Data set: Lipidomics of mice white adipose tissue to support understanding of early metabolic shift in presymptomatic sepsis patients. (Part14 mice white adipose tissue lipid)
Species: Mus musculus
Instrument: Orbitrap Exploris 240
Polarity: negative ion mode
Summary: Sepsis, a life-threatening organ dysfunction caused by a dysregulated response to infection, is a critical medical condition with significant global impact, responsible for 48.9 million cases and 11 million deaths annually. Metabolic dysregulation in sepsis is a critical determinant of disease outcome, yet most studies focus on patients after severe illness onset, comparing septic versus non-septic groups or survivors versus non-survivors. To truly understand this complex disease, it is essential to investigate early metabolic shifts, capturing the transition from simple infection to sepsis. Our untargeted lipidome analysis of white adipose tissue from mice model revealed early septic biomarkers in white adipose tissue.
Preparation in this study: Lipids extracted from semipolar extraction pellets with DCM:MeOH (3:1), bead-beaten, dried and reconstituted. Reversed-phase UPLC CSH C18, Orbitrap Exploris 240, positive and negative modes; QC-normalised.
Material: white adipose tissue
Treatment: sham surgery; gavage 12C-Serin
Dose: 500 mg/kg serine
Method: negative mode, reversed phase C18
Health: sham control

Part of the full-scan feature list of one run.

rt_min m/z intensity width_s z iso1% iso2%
14.44 1482.197 2.7e5 5 - - -
14.44 1087.129 1.6e5 5 1 86 -
14.44 1178.179 1.6e5 6 - - -
14.44 1367.151 1.6e5 11 - - -
14.44 368.889 1.6e5 70 - - -
14.44 1344.161 1.5e5 15 - - -
14.44 1027.250 1.0e5 3 - - -
14.44 1264.142 9.4e4 6 1 117 -
14.45 387.097 5.2e5 3 1 38 -
14.45 240.059 5.2e5 4 - - -
14.45 241.056 4.8e5 3 - - -
14.45 203.087 4.7e5 5 - - -
14.45 310.931 4.6e5 91 - - -
14.45 1354.193 4.5e5 4 - - -
14.45 1421.344 4.2e5 4 1 138 -
14.45 1100.273 3.9e5 3 1 68 48
14.45 965.193 3.8e5 4 1 67 57
14.45 1233.258 3.1e5 5 1 107 -
14.45 1099.273 3.0e5 3 - - -
14.45 1353.193 2.9e5 4 - - -
14.45 1369.150 2.6e5 6 1 84 -
14.45 1277.098 2.3e5 4 - - -
14.45 1253.215 2.1e5 16 - - -
14.45 1340.265 2.0e5 6 1 98 64
14.45 203.074 2.0e5 3 - - -
14.45 582.880 1.7e5 5 - - -
14.45 1173.291 1.6e5 3 1 107 102
14.45 875.146 1.5e5 4 1 63 68
14.45 728.641 1.4e5 5 - - -
14.45 300.902 1.2e5 6 - - -
14.45 1444.237 1.2e5 4 1 87 -
14.45 1408.323 1.1e5 4 - - -
14.45 803.197 9.9e4 4 - - -
14.45 1240.144 9.6e4 4 - - -
14.45 1430.328 9.3e4 3 1 94 -
14.46 1494.264 4.6e5 5 1 104 100
14.46 1235.256 4.1e5 5 1 66 51
14.46 1409.327 1.6e5 5 1 109 -
14.46 1223.131 1.5e5 9 1 63 -
14.46 1498.252 1.4e5 5 - - -
14.46 877.215 9.5e4 4 1 85 93
14.47 692.619 7.7e5 4 1 49 -
14.47 1491.232 2.6e5 5 1 62 -
14.47 1483.211 1.5e5 5 - - -
14.47 1402.236 1.1e5 6 - - -
14.47 232.915 9.2e4 104 - - -
14.48 682.591 2.7e5 5 - - -
14.51 221.842 1.6e5 11 - - -
14.53 261.892 2.1e5 10 - - -
14.53 1382.110 1.6e5 5 1 137 -
14.53 217.866 1.1e5 10 - - -
14.53 219.892 9.2e4 5 - - -
14.53 492.109 9.0e4 10 - - -
14.54 1361.208 3.7e5 7 1 111 -
14.54 1285.194 3.3e5 12 1 80 52
14.54 219.845 2.4e5 10 - - -
14.54 502.138 1.5e5 10 1 27 70
14.54 303.939 1.5e5 9 - - -
14.54 1373.081 1.1e5 4 1 108 93
14.54 221.889 1.0e5 9 - - -
14.54 299.866 9.0e4 9 - - -
14.54 493.242 9.0e4 10 - - -
14.55 205.840 2.7e5 10 - - -
14.55 1283.194 2.2e5 11 1 115 -
14.55 1444.076 1.6e5 5 1 66 72
14.55 229.921 1.4e5 10 - - -
14.55 341.049 9.1e4 11 - - -
14.56 1311.205 3.2e5 7 1 87 59
14.56 207.837 2.4e5 10 - - -
14.56 263.889 1.3e5 10 - - -
14.56 966.196 1.1e5 4 - - -
14.56 1443.078 9.5e4 7 - - -
14.56 313.968 8.9e4 10 - - -
14.57 1161.165 3.8e5 7 - - -
14.57 1027.161 1.2e5 10 - - -
14.58 1332.171 5.7e5 4 1 92 98
14.58 1234.257 5.7e5 4 1 96 78
14.58 1233.257 4.2e5 5 - - -
14.58 1330.173 3.4e5 4 1 93 -
14.58 1315.211 8.9e4 8 1 76 53
14.59 1350.233 4.9e5 4 1 121 -
14.59 1331.305 4.4e5 4 1 121 -
14.59 1360.264 1.4e5 3 - - -
14.60 748.402 2.0e5 3 1 39 -
14.60 1371.156 8.8e4 8 - - -
14.61 1097.201 2.5e5 6 - - -
14.61 1301.244 2.2e5 7 1 113 -
14.61 1225.226 1.8e5 7 1 81 62
14.61 1100.200 1.7e5 7 - - -
14.61 1223.227 1.2e5 5 - - -
14.61 512.166 9.0e4 9 - - -
14.62 1224.228 1.5e5 7 - - -
14.62 1025.162 1.3e5 9 1 90 -
14.62 1323.144 1.1e5 3 1 113 87
14.65 697.610 1.2e5 3 - - -
14.66 680.620 5.6e5 4 1 50 13
14.66 670.591 1.3e5 5 - - -
14.67 225.025 7.0e5 3 - - -
14.67 297.047 5.9e5 3 - - -
14.67 1397.237 4.5e5 14 1 128 -
14.67 1293.224 4.3e5 4 1 126 -
14.67 1173.289 2.7e5 3 1 111 -
14.67 241.056 2.6e5 3 - - -
14.67 1495.362 1.6e5 3 1 123 -
14.67 298.047 1.5e5 3 - - -
14.67 1100.272 1.2e5 3 1 72 -
14.67 1482.342 1.2e5 3 1 130 -
14.67 951.234 1.1e5 4 1 79 82
14.67 877.215 1.0e5 4 1 84 88
14.67 1470.609 9.7e4 3 - - -
14.67 394.891 9.2e4 6 - - -
14.68 1218.135 5.3e5 5 - - -
14.68 240.059 3.4e5 3 - - -
14.68 203.087 2.7e5 4 - - -
14.68 387.097 1.8e5 3 - - -
14.68 203.074 1.2e5 5 - - -
14.68 1248.307 1.1e5 3 1 73 57
14.68 203.082 1.0e5 3 - - -
14.68 650.868 1.0e5 12 - - -
14.68 644.850 8.9e4 5 - - -
14.69 743.139 3.2e5 7 - - -
14.69 1311.186 2.4e5 3 1 65 -
14.69 745.138 2.1e5 7 1 42 19
14.69 436.877 8.8e4 41 - - -
14.73 1298.173 2.6e5 3 1 77 80
14.73 744.139 2.5e5 7 - - -
14.73 1297.173 1.8e5 3 - - -
14.73 1306.204 8.9e4 4 - - -
14.74 1337.269 2.7e5 9 - - -
14.74 1311.207 2.0e5 11 - - -
14.74 1435.212 1.0e5 18 - - -
14.74 1452.263 1.0e5 11 1 139 99
14.74 1375.246 9.9e4 7 1 66 75
14.74 492.109 9.3e4 8 - - -
14.75 1251.216 5.7e5 24 - - -
14.75 219.845 2.4e5 9 - - -
14.75 1341.267 1.9e5 9 - - -
14.75 263.889 1.8e5 8 - - -
14.75 502.137 1.5e5 9 1 40 77
14.75 493.242 1.1e5 8 1 29 -
14.75 512.167 8.8e4 9 1 35 -
14.77 713.575 3.8e5 4 1 47 13
14.77 1401.234 3.5e5 12 1 59 38
14.77 794.432 3.0e5 4 1 48 58
14.77 788.399 1.7e5 5 1 45 -
14.77 239.949 1.6e5 9 - - -
14.77 221.842 1.6e5 9 - - -
14.77 231.917 1.2e5 8 - - -
14.77 271.921 1.1e5 8 - - -
14.77 712.577 1.1e5 4 - - -
14.78 784.403 4.7e5 5 1 40 95
14.78 229.921 1.7e5 8 - - -
14.78 781.562 1.5e5 4 1 47 -
14.78 1457.202 1.5e5 18 - - -
14.78 1462.215 1.3e5 18 - - -
14.78 1436.210 9.5e4 20 - - -
14.78 1281.098 9.0e4 9 - - -
14.79 261.892 2.6e5 8 - - -
14.79 215.868 2.2e5 8 - - -
14.79 1173.290 1.4e5 4 1 82 81
14.79 217.865 1.4e5 8 - - -
14.79 494.106 9.4e4 7 - - -
14.79 297.869 8.9e4 10 - - -
14.80 207.837 2.4e5 9 - - -
14.80 205.840 2.3e5 9 - - -
14.80 209.834 9.7e4 9 - - -
14.80 341.049 8.9e4 9 - - -
14.80 299.866 8.7e4 9 - - -
14.81 1301.244 2.4e5 5 1 119 -
14.81 1324.142 1.1e5 3 1 93 70
14.81 303.939 1.0e5 9 - - -
14.82 1187.251 6.6e5 6 - - -
14.82 1225.226 2.1e5 5 1 82 60
14.82 1253.237 1.4e5 3 - - -
14.82 1223.227 1.4e5 5 1 108 -
14.82 875.145 9.1e4 7 - - -
14.82 1322.141 8.8e4 3 1 90 -
14.83 1414.223 6.6e5 3 1 114 -
14.83 1406.193 4.2e5 3 1 93 86
14.83 1424.250 3.3e5 3 1 128 -
14.83 1405.326 3.1e5 3 1 106 -
14.83 1097.201 2.8e5 7 1 108 -
14.83 1312.210 2.0e5 7 - - -
14.83 1404.188 1.7e5 3 1 129 -
14.84 1085.128 1.6e5 5 - - -
14.85 1440.193 2.0e5 21 1 89 -
14.85 1367.149 9.5e4 5 - - -
14.86 1443.188 1.0e5 21 - - -
14.88 313.078 6.8e5 4 - - -
14.88 297.047 4.7e5 3 - - -
14.88 224.027 4.5e5 4 1 10 -
14.88 225.025 3.9e5 3 - - -
14.88 314.078 1.6e5 4 - - -
14.88 1253.216 1.5e5 4 - - -
14.88 240.059 1.3e5 4 - - -
14.88 241.056 1.0e5 4 - - -
14.88 315.075 9.7e4 3 - - -
14.88 298.047 9.0e4 3 - - -
14.88 1248.307 8.8e4 3 1 109 83
14.89 694.635 5.8e5 4 1 43 11
